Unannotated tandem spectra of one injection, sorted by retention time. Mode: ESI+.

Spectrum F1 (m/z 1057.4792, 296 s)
n	m/z (Th)	Abundance
1	432.2401	249
2	468.2154	449
3	469.2167	171
4	470.2134	444
5	494.2954	331
6	496.2115	196
7	514.2448	659
8	516.2468	393
9	528.2412	295
10	529.3950	999
11	530.2396	209
12	530.2730	230
13	530.3956	320
14	550.2223	231

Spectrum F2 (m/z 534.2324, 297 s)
n	m/z (Th)	Abundance
1	162.0905	244
2	284.9980	198
3	355.0609	318
4	398.2611	223
5	433.2417	220
6	434.2350	999
7	435.2390	646
8	436.2350	626
9	462.2316	347
10	463.2344	256
11	464.2369	295
12	471.2169	169
13	472.2101	357
14	500.2156	195

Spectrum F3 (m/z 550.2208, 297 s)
n	m/z (Th)	Abundance
1	223.0470	75
2	299.0502	78
3	355.0608	117
4	396.2604	383
5	397.2641	91
6	398.2592	94
7	432.2378	999
8	433.2414	259
9	434.2353	545
10	435.2380	107
11	478.2651	109
12	514.2432	239
13	515.2465	68
14	516.2402	119

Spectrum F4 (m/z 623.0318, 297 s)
n	m/z (Th)	Abundance
1	289.9322	59
2	331.9446	107
3	351.9516	77
4	393.9656	204
5	413.9704	123
6	415.9668	120
7	455.9833	168
8	457.9780	62
9	475.9898	192
10	477.9858	356
11	540.0039	893
12	541.0063	95
13	558.0157	320
14	623.0308	999

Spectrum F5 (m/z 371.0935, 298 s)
n	m/z (Th)	Abundance
1	73.0132	217
2	149.0212	112
3	167.0339	119
4	266.9861	481
5	267.9876	137
6	268.9669	257
7	281.0399	133
8	283.0188	131
9	284.9975	999
10	285.9978	210
11	286.9956	164
12	299.0513	453
13	300.0508	101
14	303.0099	97

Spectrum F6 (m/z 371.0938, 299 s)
n	m/z (Th)	Abundance
1	73.0131	221
2	149.0225	105
3	167.0338	104
4	266.9861	439
5	267.9866	86
6	268.9662	270
7	281.0369	112
8	284.9977	999
9	285.9974	264
10	286.9958	139
11	299.0500	352
12	300.0508	108
13	303.0107	98
14	355.0605	90

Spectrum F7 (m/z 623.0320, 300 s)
n	m/z (Th)	Abundance
1	289.9316	61
2	331.9439	108
3	351.9507	66
4	393.9637	199
5	413.9714	112
6	415.9667	131
7	455.9838	168
8	457.9786	54
9	475.9906	211
10	477.9868	338
11	540.0038	886
12	541.0073	93
13	558.0158	289
14	623.0316	999

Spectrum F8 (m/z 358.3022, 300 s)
n	m/z (Th)	Abundance
1	79.0218	21
2	83.0542	23
3	95.0545	23
4	103.0244	35
5	105.0415	999
6	106.0441	90
7	122.0695	145
8	123.0893	24
9	148.0510	31
10	190.1042	38
11	285.9977	69
12	286.9960	27
13	296.3150	23
14	358.3027	231

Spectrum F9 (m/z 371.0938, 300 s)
n	m/z (Th)	Abundance
1	73.0136	274
2	91.0269	96
3	149.0216	92
4	167.0350	94
5	266.9855	450
6	267.9874	112
7	268.9666	343
8	281.0390	145
9	283.0188	155
10	284.9976	999
11	285.9975	208
12	286.9945	127
13	299.0498	468
14	300.0506	105

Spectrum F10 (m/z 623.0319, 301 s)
n	m/z (Th)	Abundance
1	289.9320	47
2	331.9440	79
3	351.9513	67
4	393.9644	145
5	413.9700	103
6	415.9667	93
7	455.9828	145
8	457.9785	45
9	475.9892	172
10	477.9846	268
11	540.0042	790
12	541.0074	100
13	558.0146	259
14	623.0315	999

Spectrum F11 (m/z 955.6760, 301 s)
n	m/z (Th)	Abundance
1	398.2778	15
2	434.2534	16
3	436.2484	11
4	444.3034	17
5	451.3437	9
6	463.2773	15
7	467.3465	10
8	480.2805	15
9	489.3285	22
10	495.3378	17
11	516.2586	28
12	518.2545	20
13	842.5910	11
14	955.6753	999

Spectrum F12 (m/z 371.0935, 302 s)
n	m/z (Th)	Abundance
1	73.0133	262
2	149.0227	100
3	167.0345	124
4	266.9849	447
5	268.9662	351
6	281.0387	114
7	283.0183	118
8	284.9975	999
9	285.9977	255
10	286.9963	136
11	299.0511	409
12	300.0510	115
13	303.0095	108
14	355.0609	83

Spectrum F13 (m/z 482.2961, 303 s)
n	m/z (Th)	Abundance
1	132.0766	16
2	362.2979	171
3	363.3011	44
4	364.3131	999
5	365.3163	255
6	366.3206	25
7	398.2762	25
8	400.2910	270
9	401.2942	77
10	402.2896	99
11	444.3028	18
12	446.3187	162
13	447.3220	43
14	482.2958	17

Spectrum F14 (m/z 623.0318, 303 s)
n	m/z (Th)	Abundance
1	289.9316	53
2	331.9432	95
3	351.9514	68
4	393.9642	150
5	413.9714	128
6	415.9659	116
7	455.9817	158
8	457.9801	53
9	475.9905	171
10	477.9847	304
11	540.0039	837
12	541.0057	78
13	558.0152	257
14	623.0318	999

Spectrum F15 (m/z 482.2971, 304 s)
n	m/z (Th)	Abundance
1	132.0770	11
2	362.2975	37
3	363.3008	10
4	364.3133	999
5	365.3165	274
6	366.3193	32
7	400.2912	657
8	401.2949	181
9	402.2891	213
10	403.2925	39
11	446.3192	144
12	447.3226	40
13	482.2975	39

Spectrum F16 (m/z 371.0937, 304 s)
n	m/z (Th)	Abundance
1	73.0129	224
2	91.0255	117
3	119.0598	84
4	167.0335	150
5	266.9879	415
6	267.9882	111
7	268.9697	200
8	281.0391	145
9	283.0171	125
10	284.9973	999
11	285.9993	196
12	286.9966	150
13	299.0488	337
14	303.0094	108

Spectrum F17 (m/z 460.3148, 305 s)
n	m/z (Th)	Abundance
1	102.0623	77
2	144.0781	56
3	162.0909	155
4	364.3134	551
5	365.3168	150
6	392.3095	208
7	400.2914	999
8	401.2949	282
9	402.2894	335
10	403.2924	57
11	428.2876	383
12	429.2911	114
13	430.2856	132
14	460.3139	58

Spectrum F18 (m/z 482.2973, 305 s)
n	m/z (Th)	Abundance
1	364.3134	496
2	365.3166	130
3	366.3196	14
4	400.2915	999
5	401.2951	282
6	402.2895	322
7	403.2923	63
8	446.3195	69
9	447.3228	18
10	482.2971	59

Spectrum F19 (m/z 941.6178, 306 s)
n	m/z (Th)	Abundance
1	364.3136	87
2	365.3170	21
3	400.2917	389
4	401.2951	92
5	402.2895	117
6	403.2927	25
7	446.3196	367
8	447.3232	96
9	448.3255	14
10	482.2973	999
11	483.3008	267
12	484.2954	298
13	485.2984	70

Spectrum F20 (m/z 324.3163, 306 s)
n	m/z (Th)	Abundance
1	71.0515	65
2	88.0812	156
3	97.0716	75
4	114.0633	62
5	121.0740	52
6	135.0930	53
7	142.0989	97
8	156.1158	221
9	170.1330	234
10	184.1503	114
11	198.1664	144
12	212.1834	77
13	254.2325	93
14	324.3156	999

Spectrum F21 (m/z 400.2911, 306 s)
n	m/z (Th)	Abundance
1	70.0311	7
2	98.0304	21
3	102.0631	22
4	113.0547	6
5	143.0701	11
6	144.0781	15
7	156.0792	7
8	364.3133	530
9	365.3171	141
10	366.3225	10
11	400.2911	999

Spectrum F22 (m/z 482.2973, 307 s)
n	m/z (Th)	Abundance
1	364.3134	475
2	365.3168	119
3	366.3193	14
4	400.2916	999
5	401.2949	273
6	402.2894	331
7	403.2927	65
8	446.3192	64
9	447.3230	16
10	482.2973	63

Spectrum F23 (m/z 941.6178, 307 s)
n	m/z (Th)	Abundance
1	364.3136	107
2	365.3168	27
3	400.2918	399
4	401.2951	97
5	402.2896	119
6	403.2925	25
7	446.3198	490
8	447.3234	126
9	448.3265	16
10	482.2975	999
11	483.3009	274
12	484.2957	312
13	485.2983	72

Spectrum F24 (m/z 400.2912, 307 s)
n	m/z (Th)	Abundance
1	98.0305	20
2	102.0623	17
3	113.0562	10
4	143.0703	7
5	144.0774	16
6	156.0792	9
7	362.2429	10
8	364.3131	594
9	365.3172	145
10	366.3196	23
11	400.2913	999

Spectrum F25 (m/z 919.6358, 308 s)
n	m/z (Th)	Abundance
1	162.0908	119
2	364.3137	75
3	400.2914	999
4	401.2950	257
5	402.2894	309
6	403.2921	63
7	424.3370	35
8	428.2877	383
9	429.2911	104
10	430.2858	120
11	460.3146	615
12	461.3181	170
13	462.3127	186
14	463.3154	41

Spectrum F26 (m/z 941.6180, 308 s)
n	m/z (Th)	Abundance
1	364.3135	130
2	365.3170	31
3	400.2918	442
4	401.2950	110
5	402.2897	132
6	403.2923	29
7	446.3197	570
8	447.3230	145
9	448.3262	20
10	482.2976	999
11	483.3008	296
12	484.2955	335
13	485.2985	78

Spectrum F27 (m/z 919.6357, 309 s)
n	m/z (Th)	Abundance
1	162.0909	113
2	364.3134	80
3	400.2915	999
4	401.2948	251
5	402.2896	295
6	403.2922	64
7	424.3369	37
8	428.2876	382
9	429.2910	101
10	430.2858	114
11	460.3148	590
12	461.3182	159
13	462.3128	180
14	463.3157	39

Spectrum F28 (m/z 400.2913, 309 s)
n	m/z (Th)	Abundance
1	98.0310	20
2	102.0623	20
3	113.0560	8
4	143.0699	13
5	144.0776	25
6	156.0797	9
7	362.2452	8
8	364.3135	746
9	365.3167	180
10	366.3201	18
11	400.2914	999

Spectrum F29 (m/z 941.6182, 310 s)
n	m/z (Th)	Abundance
1	364.3136	221
2	365.3168	53
3	400.2918	415
4	401.2950	101
5	402.2896	128
6	403.2924	26
7	446.3199	985
8	447.3232	256
9	448.3268	32
10	482.2977	999
11	483.3008	289
12	484.2956	334
13	485.2983	75

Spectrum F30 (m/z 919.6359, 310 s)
n	m/z (Th)	Abundance
1	162.0908	121
2	364.3134	149
3	392.3098	61
4	400.2915	999
5	401.2947	256
6	402.2895	299
7	403.2924	64
8	424.3372	71
9	428.2874	385
10	429.2908	104
11	430.2857	114
12	460.3147	600
13	461.3181	159
14	462.3132	181

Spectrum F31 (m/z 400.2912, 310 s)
n	m/z (Th)	Abundance
1	98.0305	13
2	102.0618	17
3	113.0561	10
4	143.0705	12
5	144.0779	18
6	364.3132	999
7	365.3167	245
8	366.3203	29
9	400.2914	656

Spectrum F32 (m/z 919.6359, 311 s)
n	m/z (Th)	Abundance
1	162.0908	119
2	364.3134	181
3	392.3095	75
4	400.2914	999
5	401.2949	251
6	402.2893	298
7	403.2920	65
8	424.3372	85
9	428.2874	376
10	429.2908	101
11	430.2856	117
12	460.3147	608
13	461.3181	165
14	462.3126	181

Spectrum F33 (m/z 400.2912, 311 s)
n	m/z (Th)	Abundance
1	98.0301	16
2	102.0623	17
3	144.0778	18
4	364.3130	999
5	365.3170	250
6	366.3189	28
7	400.2914	626

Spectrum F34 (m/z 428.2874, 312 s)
n	m/z (Th)	Abundance
1	70.0322	14
2	130.0601	14
3	332.2867	19
4	350.2996	13
5	365.3162	24
6	368.2642	18
7	392.3090	999
8	393.3129	265
9	394.3152	41
10	428.2874	674

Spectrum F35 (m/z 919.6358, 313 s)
n	m/z (Th)	Abundance
1	162.0908	122
2	364.3136	136
3	392.3097	58
4	400.2916	999
5	401.2951	246
6	402.2896	301
7	403.2925	63
8	424.3373	60
9	428.2876	385
10	429.2909	102
11	430.2859	118
12	460.3149	571
13	461.3182	155
14	462.3130	171

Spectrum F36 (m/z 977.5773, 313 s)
n	m/z (Th)	Abundance
1	364.3135	186
2	400.2914	303
3	434.2542	250
4	436.2514	148
5	446.3196	908
6	447.3232	251
7	480.2816	102
8	482.2971	999
9	483.3004	273
10	484.2956	305
11	516.2593	702
12	517.2627	197
13	518.2569	427
14	519.2601	114

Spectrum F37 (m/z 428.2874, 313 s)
n	m/z (Th)	Abundance
1	70.0308	18
2	128.0452	11
3	130.0612	21
4	171.0670	11
5	172.0759	17
6	332.2847	21
7	365.3175	34
8	368.2621	14
9	392.3095	999
10	393.3126	283
11	394.3169	43
12	428.2870	737

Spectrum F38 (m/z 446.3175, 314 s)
n	m/z (Th)	Abundance
1	88.0446	25
2	116.0434	64
3	148.0737	119
4	167.0334	11
5	225.0269	12
6	364.3130	999
7	365.3164	296
8	366.3203	36
9	378.2932	43
10	414.2706	56
11	415.2761	14
12	416.2669	19
13	446.3192	48

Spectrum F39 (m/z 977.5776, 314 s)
n	m/z (Th)	Abundance
1	364.3136	198
2	365.3168	51
3	400.2906	58
4	434.2541	108
5	436.2513	67
6	446.3197	999
7	447.3233	272
8	482.2971	368
9	483.3007	103
10	484.2952	117
11	516.2595	296
12	517.2626	81
13	518.2571	182
14	519.2602	47

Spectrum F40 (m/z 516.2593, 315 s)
n	m/z (Th)	Abundance
1	362.2980	10
2	398.2759	534
3	399.2792	139
4	400.2741	153
5	401.2771	24
6	434.2539	999
7	435.2575	277
8	436.2514	615
9	437.2545	114
10	438.2499	49
11	480.2816	81
12	481.2845	22
13	482.2803	23
14	516.2593	86

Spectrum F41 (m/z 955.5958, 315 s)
n	m/z (Th)	Abundance
1	162.0909	251
2	364.3138	303
3	400.2915	999
4	401.2947	263
5	402.2893	336
6	428.2874	380
7	434.2539	816
8	435.2576	204
9	436.2515	524
10	460.3148	615
11	462.2497	303
12	464.2477	191
13	494.2771	467
14	496.2747	302

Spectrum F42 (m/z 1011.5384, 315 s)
n	m/z (Th)	Abundance
1	398.2758	53
2	434.2540	318
3	435.2574	79
4	436.2517	188
5	437.2545	44
6	438.2494	28
7	480.2820	131
8	481.2855	35
9	482.2809	44
10	516.2595	999
11	517.2628	268
12	518.2571	601
13	519.2602	153
14	520.2553	91

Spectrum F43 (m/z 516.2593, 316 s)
n	m/z (Th)	Abundance
1	362.2976	11
2	398.2760	523
3	399.2792	134
4	400.2737	149
5	401.2769	24
6	434.2538	999
7	435.2573	268
8	436.2513	613
9	437.2547	110
10	438.2504	49
11	480.2810	75
12	481.2844	21
13	482.2802	24
14	516.2590	84

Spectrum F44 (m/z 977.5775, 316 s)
n	m/z (Th)	Abundance
1	364.3136	217
2	365.3168	52
3	434.2540	106
4	436.2516	66
5	446.3198	999
6	447.3233	270
7	480.2818	42
8	482.2970	278
9	483.3004	80
10	484.2953	85
11	516.2595	255
12	517.2628	70
13	518.2570	160
14	519.2601	43

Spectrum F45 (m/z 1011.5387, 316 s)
n	m/z (Th)	Abundance
1	398.2759	56
2	434.2542	337
3	435.2577	85
4	436.2518	203
5	437.2552	47
6	438.2502	29
7	480.2820	138
8	481.2852	38
9	482.2807	44
10	516.2596	999
11	517.2629	265
12	518.2572	602
13	519.2601	150
14	520.2555	92

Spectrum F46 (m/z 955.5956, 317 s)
n	m/z (Th)	Abundance
1	162.0907	282
2	364.3135	341
3	400.2911	999
4	401.2946	240
5	402.2899	314
6	428.2874	392
7	434.2535	992
8	435.2569	265
9	436.2510	565
10	460.3143	580
11	462.2498	345
12	464.2481	204
13	494.2762	495
14	496.2750	338

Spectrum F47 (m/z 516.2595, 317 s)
n	m/z (Th)	Abundance
1	362.2986	13
2	398.2761	539
3	399.2792	138
4	400.2737	160
5	401.2769	28
6	434.2538	999
7	435.2574	264
8	436.2514	618
9	437.2549	112
10	438.2495	50
11	480.2819	77
12	481.2843	20
13	482.2789	23
14	516.2592	79

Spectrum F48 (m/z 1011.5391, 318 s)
n	m/z (Th)	Abundance
1	398.2763	58
2	434.2541	340
3	435.2575	85
4	436.2517	204
5	437.2551	46
6	438.2503	29
7	480.2820	144
8	481.2849	39
9	482.2806	45
10	516.2595	999
11	517.2628	270
12	518.2571	595
13	519.2603	147
14	520.2554	89

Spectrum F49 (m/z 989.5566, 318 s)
n	m/z (Th)	Abundance
1	162.0906	153
2	434.2538	999
3	435.2571	258
4	436.2511	606
5	437.2547	144
6	438.2495	89
7	462.2497	384
8	463.2534	96
9	464.2474	237
10	465.2500	55
11	494.2766	590
12	495.2798	160
13	496.2744	358
14	497.2772	92

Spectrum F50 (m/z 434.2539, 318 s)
n	m/z (Th)	Abundance
1	98.0297	19
2	102.0621	26
3	113.0574	12
4	143.0707	16
5	144.0776	20
6	156.0782	11
7	352.3127	14
8	362.3003	17
9	396.2044	17
10	398.2755	796
11	399.2791	194
12	400.2739	232
13	401.2769	37
14	434.2538	999

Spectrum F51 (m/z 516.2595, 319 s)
n	m/z (Th)	Abundance
1	362.2978	16
2	398.2759	550
3	399.2792	144
4	400.2740	163
5	401.2768	27
6	434.2538	999
7	435.2574	269
8	436.2513	621
9	437.2547	111
10	438.2500	48
11	480.2812	80
12	481.2851	20
13	482.2798	22
14	516.2590	82

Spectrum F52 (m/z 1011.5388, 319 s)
n	m/z (Th)	Abundance
1	398.2760	60
2	434.2541	342
3	435.2576	89
4	436.2518	209
5	437.2549	46
6	438.2498	30
7	480.2821	150
8	481.2858	40
9	482.2801	48
10	516.2595	999
11	517.2628	271
12	518.2571	607
13	519.2601	153
14	520.2556	89

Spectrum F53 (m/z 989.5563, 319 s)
n	m/z (Th)	Abundance
1	162.0908	149
2	434.2538	999
3	435.2575	268
4	436.2515	597
5	437.2547	144
6	438.2505	88
7	462.2497	383
8	463.2530	101
9	464.2475	231
10	494.2766	611
11	495.2801	168
12	496.2746	379
13	497.2774	105
14	498.2728	60

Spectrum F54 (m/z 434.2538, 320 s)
n	m/z (Th)	Abundance
1	98.0298	22
2	102.0621	25
3	113.0547	10
4	143.0716	10
5	144.0783	21
6	156.0806	11
7	352.3129	13
8	362.2997	13
9	396.2075	10
10	398.2754	739
11	399.2789	175
12	400.2737	222
13	401.2755	25
14	434.2536	999

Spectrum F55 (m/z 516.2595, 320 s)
n	m/z (Th)	Abundance
1	362.2981	15
2	398.2759	588
3	399.2795	151
4	400.2740	171
5	401.2769	31
6	434.2538	999
7	435.2574	270
8	436.2515	628
9	437.2547	112
10	438.2499	49
11	480.2810	72
12	481.2849	20
13	482.2802	23
14	516.2592	80

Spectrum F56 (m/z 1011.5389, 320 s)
n	m/z (Th)	Abundance
1	398.2758	61
2	434.2541	354
3	435.2575	87
4	436.2516	212
5	437.2546	50
6	480.2817	162
7	481.2854	42
8	482.2802	49
9	516.2594	999
10	517.2629	267
11	517.3852	45
12	518.2570	605
13	519.2602	152
14	520.2554	89

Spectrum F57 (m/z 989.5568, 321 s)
n	m/z (Th)	Abundance
1	162.0908	159
2	434.2537	999
3	435.2573	254
4	436.2511	607
5	437.2545	141
6	438.2498	89
7	462.2492	377
8	463.2525	94
9	464.2475	233
10	494.2762	566
11	495.2801	160
12	496.2743	351
13	497.2779	92
14	498.2717	59

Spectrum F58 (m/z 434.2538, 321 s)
n	m/z (Th)	Abundance
1	98.0316	24
2	102.0630	26
3	133.0775	15
4	143.0714	16
5	144.0784	23
6	352.3157	49
7	353.3127	22
8	362.3005	18
9	396.2043	35
10	398.2751	900
11	399.2789	241
12	400.2731	258
13	401.2756	42
14	434.2534	999

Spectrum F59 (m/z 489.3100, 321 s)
n	m/z (Th)	Abundance
1	102.0626	58
2	144.0789	33
3	162.0909	104
4	265.0497	77
5	321.1149	149
6	322.1189	31
7	377.1798	198
8	378.1832	52
9	398.2758	529
10	420.2376	31
11	426.2719	186
12	433.2453	35
13	434.2535	999
14	462.2499	398

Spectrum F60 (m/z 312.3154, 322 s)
n	m/z (Th)	Abundance
1	72.0110	12
2	74.0264	11
3	88.0448	38
4	102.0620	34
5	116.0791	15
6	130.0962	12
7	144.1169	16
8	158.1306	17
9	242.2325	273
10	243.2354	37
11	256.2501	469
12	257.2525	68
13	310.2977	14
14	312.3154	999

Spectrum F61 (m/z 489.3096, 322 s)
n	m/z (Th)	Abundance
1	102.0629	47
2	162.0911	90
3	265.0493	440
4	266.0534	66
5	321.1153	771
6	322.1193	163
7	377.1804	999
8	378.1846	284
9	379.1847	43
10	398.2756	530
11	426.2709	181
12	433.2451	172
13	434.2539	839
14	462.2504	332

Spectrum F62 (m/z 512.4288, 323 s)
n	m/z (Th)	Abundance
1	121.0748	44
2	229.1392	49
3	275.1052	112
4	341.1993	104
5	362.2963	55
6	369.2329	82
7	398.2756	878
8	399.2802	92
9	415.2737	50
10	427.3886	63
11	434.2540	999
12	435.2589	109
13	443.3086	71
14	480.2823	107

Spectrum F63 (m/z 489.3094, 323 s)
n	m/z (Th)	Abundance
1	147.0930	32
2	265.0496	471
3	266.0530	84
4	321.1149	814
5	322.1180	157
6	377.1804	999
7	378.1843	264
8	379.1888	34
9	398.2744	210
10	404.3070	56
11	426.2708	73
12	433.2448	145
13	434.2520	185
14	462.2487	49

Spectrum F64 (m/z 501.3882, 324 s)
n	m/z (Th)	Abundance
1	195.0801	175
2	299.1855	211
3	378.3289	186
4	399.2800	786
5	400.2761	516
6	425.2969	999
7	426.3005	334
8	427.3122	832
9	428.3152	284
10	434.2381	219
11	438.2513	234
12	466.2649	947
13	468.2619	218
14	501.3901	200

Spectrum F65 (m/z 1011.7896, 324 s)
n	m/z (Th)	Abundance
1	397.2652	33
2	398.2758	39
3	415.2764	223
4	416.2801	64
5	443.3089	169
6	444.3131	53
7	480.2808	142
8	481.2856	35
9	482.2795	45
10	516.2588	93
11	517.3836	999
12	518.2568	51
13	518.3867	324
14	519.3890	74

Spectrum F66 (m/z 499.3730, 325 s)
n	m/z (Th)	Abundance
1	299.1880	159
2	364.3125	220
3	378.3288	431
4	379.3331	142
5	397.2643	151
6	398.2745	196
7	399.2788	443
8	400.2826	400
9	414.3084	139
10	425.2971	999
11	426.3006	248
12	427.3106	224
13	436.2504	325
14	499.3737	128

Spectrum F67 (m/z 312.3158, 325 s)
n	m/z (Th)	Abundance
1	72.0103	33
2	88.0460	29
3	100.0452	21
4	102.0627	48
5	114.0641	20
6	116.0789	17
7	130.0978	17
8	144.1149	25
9	228.2163	31
10	256.2501	943
11	257.2531	141
12	258.2573	17
13	310.3005	93
14	312.3156	999

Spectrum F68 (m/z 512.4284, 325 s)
n	m/z (Th)	Abundance
1	81.0381	97
2	95.0542	98
3	132.0767	104
4	313.1662	322
5	341.2001	283
6	394.3245	157
7	397.2621	87
8	398.2750	798
9	399.2770	120
10	415.2748	253
11	427.3864	98
12	434.2527	999
13	435.2610	136
14	480.2857	113

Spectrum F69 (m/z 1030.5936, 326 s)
n	m/z (Th)	Abundance
1	320.1736	999
2	377.1972	160
3	392.2198	200
4	461.2969	167
5	475.3106	190
6	476.3192	220
7	477.3235	222
8	521.3163	562
9	522.3217	166
10	523.3333	157
11	568.3126	168
12	610.4410	204
13	632.4290	212
14	692.4457	174

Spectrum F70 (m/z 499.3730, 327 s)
n	m/z (Th)	Abundance
1	299.1870	153
2	364.3126	181
3	378.3293	330
4	379.3322	135
5	397.2657	150
6	399.2813	136
7	400.2879	178
8	414.3067	101
9	425.2972	999
10	426.3003	316
11	427.3070	82
12	436.2515	100
13	481.3624	90
14	499.3728	77

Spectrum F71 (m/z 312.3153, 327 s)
n	m/z (Th)	Abundance
1	72.0105	77
2	88.0435	49
3	95.0564	49
4	100.0456	44
5	102.0635	67
6	105.0403	40
7	142.1019	43
8	200.1094	35
9	228.2139	83
10	256.2495	904
11	257.2516	74
12	268.2823	42
13	310.2993	155
14	312.3157	999

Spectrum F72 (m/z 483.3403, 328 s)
n	m/z (Th)	Abundance
1	86.0651	121
2	109.0732	94
3	132.0765	375
4	139.0867	97
5	268.1780	54
6	364.3133	999
7	365.3168	215
8	366.3277	220
9	400.2924	712
10	401.2943	178
11	402.2927	355
12	403.3037	59
13	404.3028	61
14	446.3201	119

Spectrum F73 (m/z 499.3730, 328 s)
n	m/z (Th)	Abundance
1	299.1865	197
2	364.3135	253
3	378.3299	848
4	379.3329	299
5	397.2651	338
6	398.2693	126
7	399.2787	94
8	400.2882	120
9	414.3059	127
10	425.2974	999
11	426.3004	321
12	460.3349	162
13	481.3625	92
14	499.3741	119

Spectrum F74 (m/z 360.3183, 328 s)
n	m/z (Th)	Abundance
1	71.0517	13
2	79.0206	14
3	81.0370	12
4	95.0555	28
5	103.0260	23
6	105.0411	999
7	106.0445	77
8	107.0561	11
9	122.0696	175
10	123.0743	12
11	256.2503	58
12	257.2538	11
13	360.3178	278

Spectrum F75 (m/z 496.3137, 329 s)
n	m/z (Th)	Abundance
1	299.1868	92
2	364.3126	189
3	378.3290	999
4	379.3335	269
5	397.2641	221
6	398.2728	130
7	400.2899	134
8	414.3078	123
9	425.2971	496
10	426.2975	87
11	434.2550	86
12	436.2580	63
13	460.3343	214
14	461.3389	62

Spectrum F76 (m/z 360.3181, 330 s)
n	m/z (Th)	Abundance
1	79.0212	19
2	95.0558	23
3	103.0253	33
4	105.0412	999
5	106.0446	85
6	122.0702	177
7	123.0732	14
8	256.2492	58
9	360.3173	289

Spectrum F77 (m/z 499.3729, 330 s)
n	m/z (Th)	Abundance
1	299.1867	117
2	364.3135	93
3	378.3292	999
4	379.3328	350
5	380.3365	52
6	397.2651	293
7	398.2676	79
8	400.2891	60
9	425.2976	636
10	426.3007	201
11	460.3340	160
12	461.3381	73
13	481.3619	64
14	499.3721	74

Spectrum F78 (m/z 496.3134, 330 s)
n	m/z (Th)	Abundance
1	299.1876	60
2	364.3127	86
3	378.3293	999
4	379.3333	264
5	397.2642	152
6	398.2725	67
7	400.2896	37
8	414.3066	59
9	425.2975	321
10	426.2982	54
11	434.2516	40
12	436.2539	33
13	460.3344	185
14	461.3369	50

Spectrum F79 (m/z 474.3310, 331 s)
n	m/z (Th)	Abundance
1	102.0626	45
2	162.0909	81
3	364.3129	133
4	365.3192	38
5	378.3294	999
6	379.3328	247
7	406.3253	454
8	407.3303	130
9	414.3080	193
10	415.3104	42
11	416.3035	41
12	438.3506	40
13	442.3041	86
14	474.3314	38

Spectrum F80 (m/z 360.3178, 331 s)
n	m/z (Th)	Abundance
1	79.0214	19
2	81.0381	15
3	95.0569	11
4	103.0252	33
5	105.0413	999
6	106.0448	79
7	122.0696	137
8	123.0730	13
9	256.2490	47
10	360.3178	230

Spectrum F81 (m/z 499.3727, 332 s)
n	m/z (Th)	Abundance
1	299.1871	134
2	364.3124	122
3	378.3293	999
4	379.3328	353
5	380.3363	57
6	397.2648	561
7	398.2686	158
8	414.3070	87
9	425.2971	454
10	426.2997	121
11	460.3347	168
12	461.3372	63
13	481.3604	66
14	499.3711	66

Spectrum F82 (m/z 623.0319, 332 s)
n	m/z (Th)	Abundance
1	289.9323	54
2	331.9445	101
3	351.9520	70
4	393.9631	192
5	413.9707	122
6	415.9672	112
7	455.9817	165
8	457.9783	54
9	475.9890	179
10	477.9846	344
11	540.0038	933
12	541.0059	102
13	558.0149	299
14	623.0311	999

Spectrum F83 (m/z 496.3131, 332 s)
n	m/z (Th)	Abundance
1	299.1870	78
2	364.3122	100
3	378.3291	999
4	379.3330	273
5	380.3361	32
6	397.2647	389
7	398.2712	112
8	414.3072	59
9	425.2978	229
10	426.2987	40
11	434.2540	68
12	436.2524	37
13	460.3357	184
14	461.3386	46

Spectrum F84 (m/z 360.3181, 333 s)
n	m/z (Th)	Abundance
1	79.0213	16
2	81.0382	11
3	95.0556	20
4	103.0260	36
5	105.0414	999
6	106.0448	77
7	122.0699	157
8	123.0740	11
9	256.2501	49
10	282.2651	10
11	360.3180	282

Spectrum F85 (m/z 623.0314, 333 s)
n	m/z (Th)	Abundance
1	289.9308	55
2	331.9448	108
3	351.9510	77
4	393.9638	205
5	413.9701	124
6	415.9670	119
7	455.9833	173
8	457.9792	62
9	475.9900	188
10	477.9854	351
11	540.0042	857
12	541.0073	99
13	558.0151	259
14	623.0319	999

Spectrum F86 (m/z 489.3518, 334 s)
n	m/z (Th)	Abundance
1	132.0778	8
2	193.1011	519
3	194.1050	57
4	209.0980	18
5	210.1658	12
6	235.0783	42
7	237.0953	35
8	238.0918	8
9	322.1897	11
10	398.2746	10
11	434.2502	8
12	486.4976	13
13	487.3372	60
14	489.3521	999

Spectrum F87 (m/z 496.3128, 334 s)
n	m/z (Th)	Abundance
1	162.0907	18
2	299.1870	28
3	378.3295	999
4	379.3326	261
5	380.3350	27
6	397.2641	192
7	398.2726	74
8	399.2791	14
9	425.2975	75
10	426.3010	22
11	434.2534	35
12	436.2567	22
13	460.3357	161
14	461.3374	52

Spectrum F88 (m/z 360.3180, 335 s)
n	m/z (Th)	Abundance
1	71.0507	10
2	79.0215	18
3	85.0695	10
4	95.0553	20
5	103.0257	33
6	105.0411	999
7	106.0447	84
8	122.0702	143
9	123.0736	11
10	256.2495	49
11	360.3171	262

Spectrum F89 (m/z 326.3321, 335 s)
n	m/z (Th)	Abundance
1	71.0514	5
2	88.0445	24
3	102.0623	20
4	116.0797	10
5	130.0979	7
6	144.1137	11
7	158.1317	17
8	172.1502	11
9	256.2495	447
10	257.2526	69
11	258.2568	6
12	284.2845	5
13	326.3319	999

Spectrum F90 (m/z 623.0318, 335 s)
n	m/z (Th)	Abundance
1	289.9328	53
2	331.9444	105
3	351.9526	66
4	393.9644	192
5	413.9706	128
6	415.9667	125
7	455.9829	169
8	457.9786	48
9	475.9894	188
10	477.9846	322
11	540.0043	870
12	541.0061	92
13	558.0152	274
14	623.0319	999

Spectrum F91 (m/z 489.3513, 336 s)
n	m/z (Th)	Abundance
1	193.1011	523
2	194.1041	50
3	209.0966	31
4	235.0799	57
5	237.0943	53
6	322.1872	17
7	392.3442	13
8	398.2726	23
9	428.3226	26
10	430.3308	14
11	486.3858	13
12	486.4969	15
13	487.3354	92
14	489.3527	999

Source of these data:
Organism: Moorena bouillonii
MS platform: impact HD
This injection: extract: dichloromethane-methanol (2:1); material: cyanobacterial biomass; setting: Paracel Islands; latitude and longitude as deposited: 16.85 N, 112.35 E; shrimp association: shrimp
Title: Moorena bouillonii extracts
